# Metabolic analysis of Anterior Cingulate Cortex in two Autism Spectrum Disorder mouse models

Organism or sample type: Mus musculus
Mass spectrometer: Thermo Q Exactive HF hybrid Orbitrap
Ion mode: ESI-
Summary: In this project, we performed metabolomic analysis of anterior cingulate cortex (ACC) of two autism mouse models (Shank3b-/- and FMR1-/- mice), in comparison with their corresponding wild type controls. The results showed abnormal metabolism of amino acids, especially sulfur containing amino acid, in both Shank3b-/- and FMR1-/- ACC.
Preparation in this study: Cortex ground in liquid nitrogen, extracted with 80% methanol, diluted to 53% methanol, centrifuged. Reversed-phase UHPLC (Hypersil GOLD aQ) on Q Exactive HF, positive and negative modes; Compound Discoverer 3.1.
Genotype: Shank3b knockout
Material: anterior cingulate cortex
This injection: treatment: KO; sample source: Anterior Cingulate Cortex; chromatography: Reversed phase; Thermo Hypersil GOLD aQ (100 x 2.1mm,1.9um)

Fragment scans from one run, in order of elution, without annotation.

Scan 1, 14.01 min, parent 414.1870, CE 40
64.999/5;
99.926/9;
154.948/22;
155.948/12;
168.964/100;
169.963/58;
186.975/7;
302.287/6;
382.162/8;
414.186/25

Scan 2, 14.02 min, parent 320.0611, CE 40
76.970/92;
94.981/20;
96.972/15;
134.996/15;
150.989/24;
287.153/17;
302.053/18;
302.274/18;
302.307/21;
303.181/100

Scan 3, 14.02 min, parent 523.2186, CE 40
116.929/55;
122.057/29;
169.058/32;
302.308/59;
505.207/100

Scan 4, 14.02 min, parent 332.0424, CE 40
51.038/47;
54.080/53;
125.879/52;
142.925/100;
217.884/58;
314.033/81;
332.040/99

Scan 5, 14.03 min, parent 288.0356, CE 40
67.187/12;
119.249/12;
121.442/13;
142.925/16;
181.328/14;
288.036/100

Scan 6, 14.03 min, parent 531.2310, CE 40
99.041/95;
153.155/100;
202.951/91;
215.247/90;
233.019/91

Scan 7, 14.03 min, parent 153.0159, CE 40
51.819/6;
53.138/5;
69.409/5;
92.636/5;
133.010/100;
133.832/6;
153.016/29

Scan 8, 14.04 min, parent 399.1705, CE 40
154.948/100;
172.958/8;
381.160/3;
399.171/10

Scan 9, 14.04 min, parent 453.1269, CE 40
59.014/9;
99.926/5;
100.934/3;
115.921/64;
116.929/100;
180.891/78;
295.966/2;
373.170/7;
453.126/6

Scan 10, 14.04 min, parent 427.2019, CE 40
70.975/7;
99.926/11;
154.948/13;
168.964/50;
182.979/100;
302.272/15;
302.308/21;
395.174/22;
427.202/25

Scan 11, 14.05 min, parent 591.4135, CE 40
80.035/47;
142.926/82;
269.214/67;
293.234/58;
302.285/100;
344.378/58

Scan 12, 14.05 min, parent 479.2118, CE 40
78.110/12;
115.921/16;
116.929/24;
148.058/13;
196.905/12;
233.992/13;
234.988/22;
302.279/48;
340.985/13;
479.211/100

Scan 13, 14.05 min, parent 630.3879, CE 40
53.141/34;
61.165/39;
70.346/42;
97.224/41;
126.527/40;
196.896/40;
222.077/41;
630.383/100

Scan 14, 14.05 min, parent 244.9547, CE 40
142.925/100;
143.926/10;
168.057/2;
244.955/46

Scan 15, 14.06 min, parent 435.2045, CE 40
95.120/17;
96.961/20;
104.850/17;
159.873/17;
266.710/19;
302.293/22;
353.200/54;
390.099/19;
405.126/30;
435.203/100

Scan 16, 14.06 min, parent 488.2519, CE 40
104.899/22;
130.018/42;
131.014/62;
133.899/19;
302.283/100;
311.169/46;
458.032/23;
488.248/79

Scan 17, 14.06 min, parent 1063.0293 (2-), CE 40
149.135/39;
155.451/28;
290.088/80;
302.300/100;
557.215/33;
917.476/91;
917.974/90;
1544.879/63;
1545.855/46

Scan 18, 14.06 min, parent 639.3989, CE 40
124.890/18;
192.027/19;
272.838/17;
363.148/52;
395.174/100;
564.465/20;
639.398/41

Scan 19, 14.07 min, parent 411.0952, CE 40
99.926/100;
115.921/6;
183.013/3;
218.976/13;
228.956/2;
251.975/3;
302.298/6;
311.169/5;
347.133/31;
411.095/99

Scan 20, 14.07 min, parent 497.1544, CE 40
115.921/63;
116.929/100;
180.891/82;
239.906/6;
243.866/7;
302.286/8;
417.193/8;
437.134/39;
455.145/7;
497.150/8

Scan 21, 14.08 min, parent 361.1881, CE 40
51.861/94;
60.607/85;
114.174/95;
124.219/88;
237.172/100

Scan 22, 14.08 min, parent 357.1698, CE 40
149.127/94;
156.722/100;
196.446/83;
210.547/85;
247.668/82;
269.958/89

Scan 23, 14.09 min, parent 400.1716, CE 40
96.961/3;
98.956/9;
154.948/100;
155.948/47;
172.959/9;
173.958/3;
183.013/3;
302.279/5;
382.163/5;
400.172/17

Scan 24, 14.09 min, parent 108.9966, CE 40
76.970/100;
90.986/6;
94.981/23;
108.997/26

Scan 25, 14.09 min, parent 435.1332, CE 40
323.364/18;
405.123/20;
435.135/100

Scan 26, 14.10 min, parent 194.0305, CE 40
50.600/63;
74.445/70;
80.967/69;
108.590/77;
130.018/100;
159.977/81

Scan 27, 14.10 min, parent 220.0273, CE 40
58.002/2;
88.006/6;
89.002/8;
117.929/2;
118.925/2;
143.925/5;
177.017/2;
202.017/2;
202.852/2;
220.027/100

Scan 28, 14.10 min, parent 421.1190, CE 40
80.965/46;
99.926/11;
233.911/10;
234.921/18;
236.863/12;
236.898/9;
237.871/19;
251.922/27;
261.943/13;
421.118/100

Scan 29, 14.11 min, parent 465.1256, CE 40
59.014/10;
70.901/9;
99.927/12;
116.929/78;
175.193/9;
177.904/12;
233.911/10;
251.924/16;
421.119/29;
465.124/100

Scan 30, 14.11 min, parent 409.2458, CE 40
59.014/100;
59.930/15;
130.102/16;
166.026/20;
182.997/25;
324.854/20

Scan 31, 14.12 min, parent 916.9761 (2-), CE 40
126.056/9;
142.052/7;
154.051/9;
290.089/35;
302.298/8;
894.976/7;
916.976/100;
1542.844/15;
1543.859/9;
1544.849/14

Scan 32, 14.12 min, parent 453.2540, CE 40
59.014/100;
118.880/16;
214.252/16;
297.359/16;
302.294/21;
339.743/18

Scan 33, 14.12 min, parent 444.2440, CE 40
96.961/7;
98.956/9;
116.928/5;
302.294/7;
334.871/4;
444.247/100

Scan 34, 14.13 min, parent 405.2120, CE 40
141.841/40;
302.278/52;
302.313/50;
323.190/33;
391.195/35;
405.212/100

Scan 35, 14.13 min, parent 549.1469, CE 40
56.969/18;
101.141/21;
142.926/100;
155.189/20;
195.015/23;
303.183/51;
304.184/34;
549.142/31

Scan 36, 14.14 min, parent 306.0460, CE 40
130.018/15;
131.014/26;
174.024/91;
175.021/94;
207.017/11;
266.276/11;
288.036/100;
302.274/15;
302.308/17;
306.046/27

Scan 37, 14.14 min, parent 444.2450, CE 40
96.960/6;
98.956/18;
98.965/6;
172.957/6;
250.088/5;
299.238/5;
302.274/10;
302.314/9;
334.651/5;
444.247/100

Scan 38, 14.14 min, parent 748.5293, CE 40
78.959/78;
87.000/41;
220.948/38;
281.248/64;
282.252/68;
327.234/87;
355.787/46;
748.526/100

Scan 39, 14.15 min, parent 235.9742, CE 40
59.014/100;
60.017/2;
191.985/7;
208.951/3;
235.975/5

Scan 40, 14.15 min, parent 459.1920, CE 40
154.948/100;
214.820/9;
214.916/14;
302.302/12;
399.168/26

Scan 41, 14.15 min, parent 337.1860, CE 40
96.960/16;
108.996/8;
136.991/8;
183.012/9;
209.028/9;
287.152/7;
302.283/10;
305.162/26;
305.181/24;
337.186/100

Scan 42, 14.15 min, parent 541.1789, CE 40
115.921/45;
116.929/100;
163.081/8;
180.891/72;
302.285/9;
425.921/9;
456.689/8

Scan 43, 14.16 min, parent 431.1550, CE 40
59.014/36;
78.960/19;
116.929/100;
137.979/13;
142.925/85;
160.936/83;
165.199/14;
302.302/25;
387.150/20;
431.157/44

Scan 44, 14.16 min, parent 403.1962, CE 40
76.970/31;
108.061/9;
150.989/10;
217.047/9;
240.301/9;
302.276/29;
302.318/15;
303.182/28;
321.193/100;
403.196/11

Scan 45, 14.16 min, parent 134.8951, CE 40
99.926/6;
117.919/1;
120.978/1;
134.895/100

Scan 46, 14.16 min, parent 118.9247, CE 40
99.926/2;
101.924/3;
118.925/100

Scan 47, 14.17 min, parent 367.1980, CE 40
53.965/41;
96.960/58;
112.006/42;
302.279/52;
305.287/100

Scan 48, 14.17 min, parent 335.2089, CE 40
60.975/8;
90.986/8;
108.997/23;
134.995/8;
135.994/8;
165.005/10;
288.153/14;
304.184/100;
320.179/8;
322.195/8

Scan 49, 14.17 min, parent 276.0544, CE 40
130.018/74;
130.028/13;
131.014/100;
144.033/31;
145.031/25;
164.193/11;
232.047/17;
233.046/12;
276.055/35

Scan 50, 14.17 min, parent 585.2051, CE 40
58.001/10;
107.034/14;
115.921/57;
115.930/11;
116.929/100;
180.891/94

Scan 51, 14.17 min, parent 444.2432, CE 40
53.619/7;
54.483/7;
58.600/6;
58.750/6;
63.711/7;
86.205/6;
91.451/6;
116.929/9;
301.087/7;
444.245/100

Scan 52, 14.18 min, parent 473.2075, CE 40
78.906/39;
168.963/42;
202.982/54;
228.930/100;
302.302/55;
383.159/73;
413.181/61;
423.115/54

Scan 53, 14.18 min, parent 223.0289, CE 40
74.991/13;
74.995/2;
89.092/2;
93.001/6;
99.926/3;
149.010/9;
177.903/3;
179.013/3;
206.997/5;
223.029/100

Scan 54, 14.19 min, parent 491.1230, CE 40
71.922/23;
142.925/25;
222.751/19;
274.799/21;
302.305/77;
307.291/22;
321.927/35;
334.081/20;
491.121/100

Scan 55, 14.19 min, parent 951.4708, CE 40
78.959/100;
283.267/47;
302.307/80;
354.862/39;
394.771/31;
525.189/32

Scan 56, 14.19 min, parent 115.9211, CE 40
99.926/40;
100.926/1;
115.921/100

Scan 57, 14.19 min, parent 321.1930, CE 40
74.991/4;
76.970/46;
94.981/8;
134.995/4;
150.989/8;
152.969/4;
287.151/6;
303.182/44;
305.162/7;
321.193/100

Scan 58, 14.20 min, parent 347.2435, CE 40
59.014/100;
77.940/55;
142.926/71;
303.082/64

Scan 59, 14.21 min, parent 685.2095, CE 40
78.959/100;
152.996/14;
155.904/10;
302.289/27;
314.957/16;
363.149/15;
381.161/45;
423.124/7;
625.188/70;
625.376/26

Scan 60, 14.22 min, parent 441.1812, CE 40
58.920/28;
96.961/41;
99.926/56;
217.237/28;
234.972/44;
302.287/45;
377.144/100;
381.158/49;
383.231/35

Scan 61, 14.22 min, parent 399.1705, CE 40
154.948/100;
172.958/8;
381.160/3;
399.170/10

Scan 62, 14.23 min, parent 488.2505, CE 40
80.970/21;
90.982/18;
130.018/51;
131.014/71;
132.879/19;
238.208/25;
302.293/86;
356.231/38;
444.248/46;
488.251/100

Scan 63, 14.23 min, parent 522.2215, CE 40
58.155/23;
151.611/26;
161.898/25;
174.632/30;
504.210/100

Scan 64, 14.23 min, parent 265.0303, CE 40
59.014/11;
96.960/18;
131.014/22;
133.009/100;
169.155/8;
192.891/10;
221.024/17;
265.032/40

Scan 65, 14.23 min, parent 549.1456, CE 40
142.925/100;
179.207/16;
227.203/25;
302.272/25;
302.305/30;
303.182/38;
304.183/48;
308.898/18;
514.060/18;
549.142/39

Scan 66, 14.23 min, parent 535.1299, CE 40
89.035/24;
100.850/26;
142.926/100;
172.963/30;
327.069/28;
482.800/26;
535.129/56

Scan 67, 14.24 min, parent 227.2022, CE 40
227.148/1;
227.202/100;
227.271/1

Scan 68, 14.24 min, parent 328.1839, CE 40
75.070/1;
80.974/1;
93.009/1;
149.993/1;
172.000/1;
184.016/2;
185.007/21;
186.011/19;
302.292/5;
328.185/100

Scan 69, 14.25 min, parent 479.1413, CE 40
115.921/100;
116.929/39;
130.945/57;
193.017/12;
234.989/30;
254.222/19;
302.292/29;
325.184/20;
435.136/14;
479.141/40

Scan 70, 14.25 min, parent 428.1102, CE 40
99.926/46;
100.926/37;
101.924/25;
168.963/14;
182.979/31;
302.298/43;
362.150/19;
364.156/18;
396.177/15;
428.111/100

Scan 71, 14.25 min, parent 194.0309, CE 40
78.645/69;
82.936/69;
113.593/65;
130.017/100;
131.015/83;
192.389/65

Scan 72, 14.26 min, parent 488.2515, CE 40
94.039/21;
130.017/59;
131.014/61;
302.286/57;
356.230/27;
357.229/23;
367.950/21;
444.242/26;
444.794/22;
488.251/100

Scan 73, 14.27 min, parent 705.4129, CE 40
58.030/18;
80.967/21;
96.960/54;
381.346/18;
402.896/18;
584.414/19;
705.411/100

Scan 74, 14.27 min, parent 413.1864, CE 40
154.948/22;
168.964/100;
186.974/8;
363.150/2;
381.160/5;
395.174/2;
397.153/3;
413.185/12

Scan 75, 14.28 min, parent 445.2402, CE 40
84.071/6;
115.922/5;
116.928/14;
174.952/7;
302.276/7;
445.242/100

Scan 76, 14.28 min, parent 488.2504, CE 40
66.065/16;
130.018/62;
131.014/53;
159.030/16;
226.908/18;
319.928/18;
357.225/23;
396.006/18;
444.244/33;
488.248/100

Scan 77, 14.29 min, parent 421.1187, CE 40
99.926/7;
233.911/17;
234.920/12;
236.863/13;
236.898/6;
237.870/19;
251.923/25;
261.943/12;
406.097/8;
421.119/100

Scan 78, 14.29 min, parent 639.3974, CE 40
77.059/10;
77.953/10;
110.871/9;
302.303/33;
363.152/34;
395.175/100;
639.399/29

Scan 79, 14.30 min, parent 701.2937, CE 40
78.959/57;
132.067/19;
133.128/18;
152.996/38;
241.014/30;
302.301/32;
303.234/37;
335.978/18;
510.558/20;
619.289/100

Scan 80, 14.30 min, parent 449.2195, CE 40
53.240/35;
55.470/38;
78.642/36;
114.174/35;
322.861/45;
449.219/100

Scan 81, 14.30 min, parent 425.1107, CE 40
99.926/100;
115.921/8;
183.013/7;
184.020/2;
197.029/2;
218.976/13;
282.937/2;
325.185/4;
361.149/35;
425.111/94

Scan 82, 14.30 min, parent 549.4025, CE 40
142.925/8;
227.202/100;
227.223/2;
302.282/3;
549.399/4

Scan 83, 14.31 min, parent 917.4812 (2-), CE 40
126.057/7;
142.051/5;
152.996/10;
290.089/26;
302.293/8;
306.880/4;
917.482/100;
1543.848/6;
1544.871/11;
1545.846/6

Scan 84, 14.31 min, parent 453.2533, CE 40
59.014/100;
81.913/9;
205.159/10;
212.809/11;
287.973/12;
393.233/18;
434.765/10

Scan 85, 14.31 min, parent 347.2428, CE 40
50.025/44;
59.014/63;
66.000/36;
80.966/71;
82.962/100;
302.284/68

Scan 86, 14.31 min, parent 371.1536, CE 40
50.930/8;
90.079/9;
99.926/23;
115.921/48;
116.929/100;
149.010/12;
198.959/10;
223.030/14;
312.241/10;
371.155/12

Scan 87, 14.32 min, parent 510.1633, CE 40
79.958/14;
99.926/14;
115.921/100;
116.929/97;
164.896/20;
302.309/8;
408.221/9;
492.154/28;
506.132/18;
510.162/33

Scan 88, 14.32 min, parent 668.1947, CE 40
78.959/100;
99.926/17;
105.002/15;
152.997/54;
179.892/23;
180.901/27;
196.896/91;
302.282/21;
547.547/17;
588.182/24

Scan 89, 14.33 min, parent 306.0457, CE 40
91.967/15;
109.112/14;
131.014/26;
174.024/65;
175.021/100;
288.036/72;
302.291/94;
306.043/18

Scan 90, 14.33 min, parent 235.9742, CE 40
59.014/100;
60.017/2;
191.985/7;
208.952/3;
235.974/4

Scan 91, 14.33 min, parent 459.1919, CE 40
152.996/13;
154.948/100;
214.915/28;
263.130/9;
270.923/15;
302.287/17;
335.367/9;
399.171/32;
423.115/10;
441.128/20

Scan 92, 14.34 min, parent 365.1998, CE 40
117.890/8;
120.977/100;
138.988/21;
235.253/8;
365.202/28

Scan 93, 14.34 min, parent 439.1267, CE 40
99.926/63;
183.012/6;
197.030/6;
232.992/12;
302.286/7;
375.163/28;
439.126/100

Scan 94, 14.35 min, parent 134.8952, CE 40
99.926/6;
120.977/1;
134.895/100

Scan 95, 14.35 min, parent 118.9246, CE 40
99.926/2;
101.924/3;
108.070/1;
118.925/100

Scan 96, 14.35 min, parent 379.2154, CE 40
120.977/9;
131.015/3;
133.009/3;
134.993/100;
138.988/4;
153.004/25;
325.184/3;
347.190/7;
365.200/31;
379.221/7

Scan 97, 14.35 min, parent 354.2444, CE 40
121.976/16;
219.279/14;
302.287/56;
310.254/100;
354.248/66

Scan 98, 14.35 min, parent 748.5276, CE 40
78.959/78;
80.969/23;
152.996/29;
255.235/31;
281.250/55;
282.255/35;
283.243/34;
302.289/58;
327.232/100;
748.523/81

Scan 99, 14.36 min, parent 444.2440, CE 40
85.923/5;
127.077/5;
192.045/6;
232.165/5;
262.156/7;
302.288/10;
319.197/6;
417.962/5;
444.243/100

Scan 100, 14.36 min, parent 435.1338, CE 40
73.951/8;
99.926/10;
233.910/13;
237.869/20;
265.938/14;
369.008/10;
405.123/18;
435.133/100

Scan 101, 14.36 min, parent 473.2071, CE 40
167.857/39;
168.964/50;
228.930/78;
228.984/100;
302.279/73;
302.313/37;
354.970/46;
423.123/41

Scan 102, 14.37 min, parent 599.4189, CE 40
78.959/41;
104.052/29;
277.218/100;
302.279/38;
356.199/27

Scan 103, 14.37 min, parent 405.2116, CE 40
101.006/24;
323.192/43;
391.197/52;
405.214/100

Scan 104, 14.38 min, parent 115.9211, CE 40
99.926/40;
100.926/1;
115.921/100

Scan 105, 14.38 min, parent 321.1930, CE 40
74.991/4;
76.970/46;
94.981/8;
134.994/4;
150.989/9;
152.969/4;
287.151/7;
303.182/43;
305.161/7;
321.193/100

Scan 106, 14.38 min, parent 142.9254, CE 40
99.926/2;
142.925/100

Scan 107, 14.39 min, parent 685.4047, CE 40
78.959/92;
139.907/11;
152.998/10;
171.007/11;
202.990/10;
218.012/11;
363.149/29;
381.160/100;
625.187/59;
625.375/49

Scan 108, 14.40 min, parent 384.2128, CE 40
59.014/100;
60.017/9;
61.018/6;
69.979/4;
128.036/4;
235.974/4;
302.299/5;
302.862/4;
324.195/8;
358.435/4

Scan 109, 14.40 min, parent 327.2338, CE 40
227.981/16;
283.245/49;
302.299/21;
327.231/100

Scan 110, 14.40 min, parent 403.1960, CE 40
76.971/29;
156.945/16;
157.943/10;
298.114/8;
302.282/16;
303.183/36;
305.162/9;
321.193/100;
403.199/20

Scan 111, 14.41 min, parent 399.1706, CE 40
154.948/100;
172.958/8;
381.160/3;
399.171/10

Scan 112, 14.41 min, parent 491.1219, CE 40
51.031/10;
118.902/14;
142.926/21;
275.808/12;
277.919/15;
302.297/20;
321.926/20;
331.930/15;
446.975/14;
491.124/100

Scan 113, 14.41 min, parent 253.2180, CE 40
116.930/1;
253.218/100

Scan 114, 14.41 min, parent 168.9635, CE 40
72.093/4;
138.953/12;
154.948/91;
155.949/5;
168.964/100

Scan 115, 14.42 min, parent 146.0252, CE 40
61.850/7;
71.442/6;
76.424/7;
87.354/6;
89.622/7;
103.819/7;
137.994/7;
146.025/100

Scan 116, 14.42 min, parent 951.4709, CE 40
78.959/98;
283.266/55;
302.271/34;
302.307/78;
951.461/100

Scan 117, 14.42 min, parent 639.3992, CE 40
78.959/14;
132.829/7;
214.050/9;
347.853/7;
363.150/24;
395.175/100;
623.372/8;
639.398/33

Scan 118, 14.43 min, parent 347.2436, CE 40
54.080/31;
59.014/88;
158.112/33;
167.123/37;
241.815/41;
302.292/100;
307.807/35
